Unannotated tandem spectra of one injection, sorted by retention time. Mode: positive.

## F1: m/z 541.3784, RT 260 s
159.071   63
185.085   45
270.188   1000
271.190   192
272.202   838
273.212   106
284.202   60
286.191   46

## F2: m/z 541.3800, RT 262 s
270.185   1000
271.189   113
272.202   635
273.204   77

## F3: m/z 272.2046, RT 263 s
159.069   392
160.073   48
168.081   33
172.077   194
173.081   52
184.077   259
185.083   121
186.090   58
198.091   29
270.187   394
272.203   1000

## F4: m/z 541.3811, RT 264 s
270.187   934
271.188   149
272.201   1000
273.206   121

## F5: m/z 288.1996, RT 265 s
158.061   78
159.069   553
160.073   75
162.055   210
172.076   176
173.083   30
175.064   77
176.074   30
183.069   56
184.076   175
185.082   65
186.090   154
198.092   229
199.096   51
212.112   23
226.123   30
270.189   42
286.180   329
288.198   1000

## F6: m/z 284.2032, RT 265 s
146.060   96
156.084   104
158.060   254
159.068   460
160.078   163
162.055   133
172.076   312
174.056   139
175.063   153
176.072   70
183.066   331
184.076   775
185.083   191
186.059   229
188.070   85
198.091   1000
199.094   145
202.087   84
212.105   134
226.123   68
240.139   198
284.202   228

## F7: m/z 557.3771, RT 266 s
185.087   41
198.090   46
270.186   1000
271.188   59
272.202   356
273.207   70
286.180   583
287.184   140
288.194   237
296.201   48

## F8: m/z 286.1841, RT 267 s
130.066   40
144.046   41
146.060   49
158.061   150
159.068   602
160.074   70
162.056   204
172.077   215
174.056   56
175.063   119
176.069   63
183.068   141
184.075   537
185.082   151
186.083   138
198.092   618
199.096   103
212.108   76
226.121   79
240.137   70
284.201   54
286.182   1000

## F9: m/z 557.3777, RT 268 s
180.023   43
186.059   40
210.978   45
216.954   44
221.105   43
270.185   1000
271.189   375
272.202   634
273.197   143
284.199   103
285.158   47
286.181   962
287.186   156
288.198   302
289.202   72
326.065   41
436.842   45
487.906   51
502.172   44

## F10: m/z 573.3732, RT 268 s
120.054   69
144.046   64
159.060   67
200.095   67
226.128   94
252.140   59
260.169   87
272.199   82
276.190   62
284.200   62
286.179   1000
287.187   146
288.095   74
288.201   243
289.193   92
292.057   97
294.918   67
298.214   97
301.124   97
336.998   82
371.982   79
410.836   62

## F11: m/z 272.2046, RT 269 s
159.070   402
160.073   39
168.082   32
172.077   186
173.083   36
175.064   25
184.077   237
185.083   125
186.090   55
198.094   19
270.188   368
272.203   1000

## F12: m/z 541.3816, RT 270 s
270.187   1000
271.192   164
272.201   595
273.205   112

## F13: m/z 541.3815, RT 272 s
270.188   857
271.189   183
272.202   1000
273.204   104

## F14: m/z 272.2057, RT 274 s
159.070   640
160.073   72
168.082   47
172.078   261
173.082   62
184.078   314
185.084   154
186.091   66
270.188   483
272.205   1000

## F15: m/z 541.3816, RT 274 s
270.186   588
271.189   94
272.202   1000
273.208   107

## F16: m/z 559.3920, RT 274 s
172.078   47
270.188   551
271.192   83
272.201   1000
273.207   191
288.199   743
289.201   237
298.217   52

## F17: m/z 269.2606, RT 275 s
159.070   803
160.075   46
168.081   129
172.076   491
173.082   59
184.078   1000
185.083   491
186.091   154
198.093   103

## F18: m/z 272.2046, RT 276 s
159.069   274
160.072   41
168.082   28
172.076   164
173.080   32
175.062   46
184.076   147
185.083   86
186.090   30
270.188   214
272.203   1000

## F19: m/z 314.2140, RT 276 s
145.050   48
146.058   106
158.061   105
159.067   683
160.074   69
172.077   311
173.082   87
174.056   161
175.063   256
183.071   71
184.077   250
185.088   90
186.090   53
188.070   61
196.076   80
198.092   76
212.110   47
216.105   116
224.107   69
226.126   76
312.193   80
314.213   1000

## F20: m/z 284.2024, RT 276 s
130.067   73
146.055   105
147.069   133
154.155   83
158.059   131
159.071   530
160.075   90
172.076   349
174.056   122
175.065   555
183.073   117
184.073   488
185.085   200
186.062   156
188.070   96
196.077   74
198.089   112
202.090   83
212.109   73
242.151   80
270.182   78
284.201   1000

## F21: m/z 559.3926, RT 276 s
172.066   56
229.892   84
235.893   86
264.133   58
270.186   461
272.202   767
273.199   182
274.177   107
286.184   124
287.112   70
288.195   1000
288.832   63
289.201   471
296.212   68
298.215   536
299.217   224
300.230   117
339.131   63
370.117   72
383.367   75
389.129   75
426.053   61

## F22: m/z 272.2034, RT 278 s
147.067   34
158.061   18
159.069   311
160.070   51
168.085   31
172.077   205
173.080   36
175.064   154
184.077   254
185.084   123
186.089   65
188.070   40
270.186   441
272.202   1000

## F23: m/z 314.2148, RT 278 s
146.059   57
158.058   240
159.069   649
160.077   203
162.057   150
172.077   374
173.080   127
174.058   60
175.065   128
183.068   67
184.075   206
185.082   67
186.091   69
188.073   119
196.073   69
198.091   245
199.094   95
210.092   117
212.108   90
216.103   169
296.204   92
314.213   1000

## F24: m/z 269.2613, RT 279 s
159.069   412
160.077   57
168.081   101
172.076   342
183.066   45
184.077   1000
185.084   612
186.085   90
198.092   95
199.098   41

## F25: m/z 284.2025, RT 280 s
97.969   33
130.065   86
134.059   39
146.058   186
147.066   128
156.084   71
159.068   216
168.076   37
172.074   245
173.076   36
174.055   73
175.063   493
180.897   39
183.079   39
184.075   209
185.083   184
186.057   437
188.071   156
189.079   98
198.088   132
200.074   96
284.203   1000

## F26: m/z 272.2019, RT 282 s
130.070   24
146.061   34
147.067   55
159.070   342
160.073   65
168.080   30
172.076   182
173.081   52
175.063   188
184.077   264
185.084   104
186.085   28
188.073   46
198.096   20
270.186   380
272.201   1000

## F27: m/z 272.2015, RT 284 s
128.047   17
130.067   20
146.061   32
147.069   72
148.075   18
159.069   378
160.074   66
161.069   18
168.083   51
172.076   253
173.081   42
175.062   151
184.076   200
185.083   146
186.083   57
187.102   31
188.072   50
198.092   31
248.932   17
270.186   408
270.315   17
272.201   1000

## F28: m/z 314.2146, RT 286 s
145.051   47
158.059   159
159.067   559
160.073   80
162.056   130
172.076   349
173.077   64
175.065   126
176.069   54
183.072   45
184.074   209
185.085   60
186.093   62
188.071   70
198.093   127
202.089   56
210.091   82
216.105   57
245.103   74
296.202   98
312.199   62
314.212   1000

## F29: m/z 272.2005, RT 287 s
120.040   33
130.067   33
133.050   33
146.061   48
147.064   78
158.063   59
159.069   379
160.073   80
168.080   70
172.076   212
173.080   76
175.063   337
176.066   63
184.077   230
185.079   200
186.078   67
188.068   85
198.089   51
202.092   35
203.909   37
270.186   628
272.199   1000

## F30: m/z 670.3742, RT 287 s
71.056   152
162.016   141
177.011   129
211.132   211
221.038   168
229.090   141
237.034   137
257.093   148
263.045   281
276.942   176
299.115   129
305.130   176
315.107   480
321.135   137
333.121   348
357.191   156
381.254   1000
391.175   125
409.158   180
427.194   117
503.260   191
526.587   137

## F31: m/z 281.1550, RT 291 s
55.004   486
116.940   278
144.844   319
157.930   333
159.068   319
160.076   819
166.938   347
167.045   389
168.085   361
172.079   264
184.077   1000
185.088   667
186.090   375
188.083   403
203.137   403
219.167   292
245.116   542

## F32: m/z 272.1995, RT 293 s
144.077   27
146.058   27
147.069   62
159.072   210
160.069   30
162.055   50
172.075   102
173.083   54
174.060   53
175.065   264
176.073   31
182.064   28
184.077   103
185.082   79
186.062   116
188.071   118
189.080   28
190.090   28
196.898   41
260.745   30
270.183   258
272.200   1000

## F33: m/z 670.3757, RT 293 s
129.056   192
135.115   131
153.130   257
158.996   160
169.046   188
173.012   120
191.024   120
229.068   114
239.095   118
245.039   205
263.042   224
288.106   114
313.134   222
315.103   736
333.123   162
357.187   192
381.258   1000
409.171   395
503.248   338
527.316   633
537.226   279
561.282   177

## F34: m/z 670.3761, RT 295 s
85.031   160
153.128   265
158.996   136
167.002   155
203.026   189
211.132   173
245.037   173
263.046   275
287.125   127
315.106   473
316.117   142
317.123   142
331.138   131
333.110   131
373.146   135
381.260   1000
391.148   200
409.171   542
503.245   244
527.318   298
537.233   131
561.296   215

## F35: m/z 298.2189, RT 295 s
71.013   22
159.070   428
160.070   57
168.084   33
172.076   382
173.083   58
174.050   32
177.039   27
183.066   40
184.076   223
185.083   136
186.087   103
197.077   24
198.094   56
210.092   147
211.099   64
212.101   46
214.130   32
224.101   25
228.136   24
296.203   79
298.216   1000

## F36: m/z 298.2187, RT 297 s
136.945   19
145.050   22
158.057   24
159.068   349
160.073   41
168.084   27
170.058   19
172.077   228
173.084   44
183.066   25
184.076   422
185.084   172
186.092   106
198.093   36
210.088   63
211.101   36
296.199   76
298.217   1000

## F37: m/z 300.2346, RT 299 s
159.068   343
160.074   39
168.081   33
172.076   201
173.083   49
184.077   227
185.082   106
186.093   65
298.218   646
300.233   1000

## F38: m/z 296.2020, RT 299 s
159.068   544
168.080   238
170.067   42
172.079   292
173.080   101
177.051   71
184.077   1000
185.083   547
186.089   199
196.074   92
198.093   177
199.099   98
210.094   112
211.104   61
296.200   200

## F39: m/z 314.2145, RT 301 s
146.057   89
158.059   52
159.069   502
160.073   52
162.055   108
172.076   211
174.057   74
175.064   161
176.070   58
184.076   177
185.082   43
186.084   79
188.070   115
198.092   162
199.097   50
209.083   45
214.121   41
227.098   72
245.106   102
263.111   86
312.230   354
314.212   1000

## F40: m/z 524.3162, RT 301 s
145.020   179
153.002   210
182.994   185
185.009   272
187.056   456
203.023   215
205.094   200
211.129   759
221.035   185
245.029   251
257.090   210
267.030   185
281.132   267
287.111   405
300.240   369
337.958   169
357.193   508
359.186   169
381.266   1000
382.259   185
391.158   185
433.260   195

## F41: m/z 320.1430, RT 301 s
117.063   58
159.070   401
160.067   60
162.074   62
163.065   139
165.057   72
172.074   72
175.068   60
185.009   62
185.087   75
187.096   70
207.052   60
217.095   60
219.176   173
227.089   72
241.076   91
245.100   60
246.114   62
263.112   60
300.229   79
317.229   1000
318.234   77

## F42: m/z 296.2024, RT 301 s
159.068   252
160.074   50
168.079   125
172.077   340
173.076   44
184.076   1000
185.084   474
186.091   127
198.094   133
296.204   53

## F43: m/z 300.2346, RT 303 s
159.069   329
160.073   19
168.082   18
172.077   193
173.082   32
184.077   148
185.083   94
186.089   39
198.090   22
298.218   420
300.233   1000

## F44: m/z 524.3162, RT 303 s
71.050   152
158.997   155
169.052   247
185.013   178
187.049   141
191.022   124
211.130   575
215.053   109
227.092   247
245.043   158
245.110   198
263.115   405
281.120   106
305.122   218
323.138   190
335.135   164
357.189   811
381.262   1000
396.139   115
409.175   132
415.238   213
433.245   144

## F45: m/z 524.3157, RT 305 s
85.033   252
158.992   180
166.995   145
171.139   140
173.012   127
177.002   127
187.054   217
201.007   232
203.018   252
209.082   160
211.130   888
227.091   180
245.109   369
263.116   362
287.124   162
305.130   227
331.151   204
355.221   142
357.192   831
381.264   1000
409.174   376
415.236   219

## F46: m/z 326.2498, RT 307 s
146.070   33
159.067   307
160.070   46
168.071   32
172.076   545
173.081   81
183.076   40
184.077   164
185.081   75
188.076   45
190.034   31
196.072   28
198.091   301
199.090   55
200.104   66
211.102   25
212.101   28
230.087   30
266.280   34
291.927   27
324.234   327
326.249   1000

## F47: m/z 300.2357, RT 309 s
159.069   265
160.074   18
168.082   36
172.076   185
173.080   43
184.076   180
185.082   85
186.089   53
298.217   362
300.233   1000

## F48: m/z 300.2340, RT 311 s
132.074   17
146.065   25
158.060   20
159.070   352
160.074   51
172.075   197
173.088   39
184.073   172
185.083   106
186.079   30
193.940   18
196.076   17
206.768   16
240.783   17
298.218   400
300.233   1000

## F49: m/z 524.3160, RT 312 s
85.031   105
143.000   164
153.131   151
158.996   137
185.018   135
197.973   111
209.087   129
211.131   617
221.107   205
263.041   129
263.117   307
287.111   245
305.131   210
329.122   140
348.134   105
357.191   561
358.174   143
373.173   113
381.266   1000
397.226   140
409.172   186
423.277   113

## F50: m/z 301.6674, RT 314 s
146.061   199
159.069   1000
160.071   152
169.087   152
172.077   319
175.063   183
184.074   304
185.096   157
186.090   319
188.067   168
189.073   183
199.096   131
202.112   152
203.018   173
216.092   152
241.110   136
247.112   136
260.910   194
269.128   194
272.116   199
298.168   168
299.218   602

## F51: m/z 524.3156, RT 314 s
71.051   150
85.028   182
153.131   146
169.052   130
177.006   155
185.017   124
187.058   165
191.023   214
203.026   182
209.086   128
211.131   447
227.090   200
245.034   150
263.041   148
263.112   155
269.110   177
305.129   270
306.127   136
357.190   682
381.257   1000
415.231   249
433.239   136

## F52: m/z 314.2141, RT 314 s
124.994   96
146.058   227
147.070   90
159.066   115
162.053   82
174.051   173
175.062   584
177.067   75
185.013   146
186.054   120
188.069   247
189.046   172
203.088   170
209.083   202
210.081   100
221.104   119
227.094   171
245.105   652
246.106   124
263.118   415
264.108   74
314.211   1000

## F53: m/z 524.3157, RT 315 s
85.030   282
153.125   167
171.137   159
177.005   181
201.007   194
203.024   255
211.131   772
221.031   178
221.107   162
227.095   184
245.099   223
263.051   364
263.114   344
281.132   248
287.121   354
305.129   591
357.189   675
381.262   1000
391.172   157
409.172   575
415.233   162
433.244   306

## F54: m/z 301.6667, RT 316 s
146.065   400
158.057   286
159.069   428
161.077   428
172.079   971
173.100   371
174.091   443
175.063   1000
179.050   328
184.074   414
186.059   443
188.075   243
202.084   414
219.081   314
227.094   428
245.111   457
263.107   400
270.112   271
299.217   828
299.347   371

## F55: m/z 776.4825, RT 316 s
85.029   230
129.057   209
147.071   153
153.130   140
158.996   120
203.020   226
245.036   262
263.042   151
281.132   118
305.122   172
317.124   157
329.131   166
391.158   116
409.168   327
415.237   183
433.244   208
451.284   161
543.284   727
544.296   133
561.292   1000
562.301   441
585.368   151

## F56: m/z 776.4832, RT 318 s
85.027   143
109.101   125
129.054   216
171.136   174
227.097   139
245.040   160
245.111   157
263.046   185
269.102   129
281.063   125
287.119   143
305.120   129
329.111   150
391.165   160
409.173   307
415.238   230
433.247   139
451.769   202
455.789   129
543.282   453
544.293   261
561.293   1000

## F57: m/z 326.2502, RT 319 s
145.051   18
158.056   17
159.069   251
160.073   69
172.076   312
173.081   77
174.084   13
182.098   27
183.070   34
184.075   142
185.083   61
186.089   46
187.097   13
198.090   131
199.099   25
200.109   35
210.085   15
225.112   17
324.231   283
326.248   1000

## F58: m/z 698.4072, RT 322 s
83.053   132
129.066   138
153.128   172
171.064   183
171.139   212
203.022   244
209.084   132
221.038   215
245.039   178
263.046   287
315.107   839
331.133   192
333.126   198
357.187   163
409.168   258
409.294   1000
444.268   132
503.248   547
531.269   163
537.221   212
555.346   479
589.324   135

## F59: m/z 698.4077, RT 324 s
97.063   179
111.047   174
129.057   285
171.069   174
173.008   174
177.014   271
203.025   440
245.039   198
263.043   227
288.155   188
315.103   1000
321.219   174
333.116   237
359.186   184
373.144   237
409.290   758
420.191   174
503.243   372
537.225   251
555.352   411
589.329   208
590.329   179

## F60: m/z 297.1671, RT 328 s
101.008   917
158.988   583
174.061   972
184.074   917
185.018   583
186.008   917
186.095   778
188.984   583
200.114   806
214.091   639
217.077   583
223.100   917
227.097   1000
253.093   861
259.115   778
263.118   778
266.947   667
270.793   1000
273.158   528
274.952   611
277.123   639
279.974   556

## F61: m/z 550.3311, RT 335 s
85.028   169
97.063   156
158.996   333
161.133   173
185.012   320
211.132   697
221.110   173
245.035   320
245.119   165
263.055   216
263.114   446
271.123   203
287.114   234
295.127   216
305.123   437
306.133   238
311.140   160
317.121   338
357.186   684
399.246   156
407.272   1000
441.250   312

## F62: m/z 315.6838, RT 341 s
77.039   128
134.067   137
146.068   306
147.062   406
174.058   178
175.062   1000
176.064   192
177.005   137
177.065   260
188.071   242
189.075   228
198.099   142
202.088   128
212.147   164
214.082   279
221.030   142
240.132   178
245.106   142
263.119   137
272.117   137
296.341   151
313.190   169

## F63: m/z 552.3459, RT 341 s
85.030   122
169.044   166
203.028   166
211.132   307
239.158   291
245.041   112
245.109   122
255.129   166
260.159   112
287.115   240
291.155   132
298.125   115
300.904   125
305.125   166
313.099   338
357.193   510
380.204   115
385.220   172
409.190   199
409.296   1000
411.200   169
437.211   149

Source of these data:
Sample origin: Pseudomonas aeruginosa
Mass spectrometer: microTOF LC
Genotype: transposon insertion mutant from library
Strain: PA14
Extract: ethyl acetate/methanol
Data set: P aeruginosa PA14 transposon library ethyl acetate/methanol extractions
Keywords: proteomics
Repository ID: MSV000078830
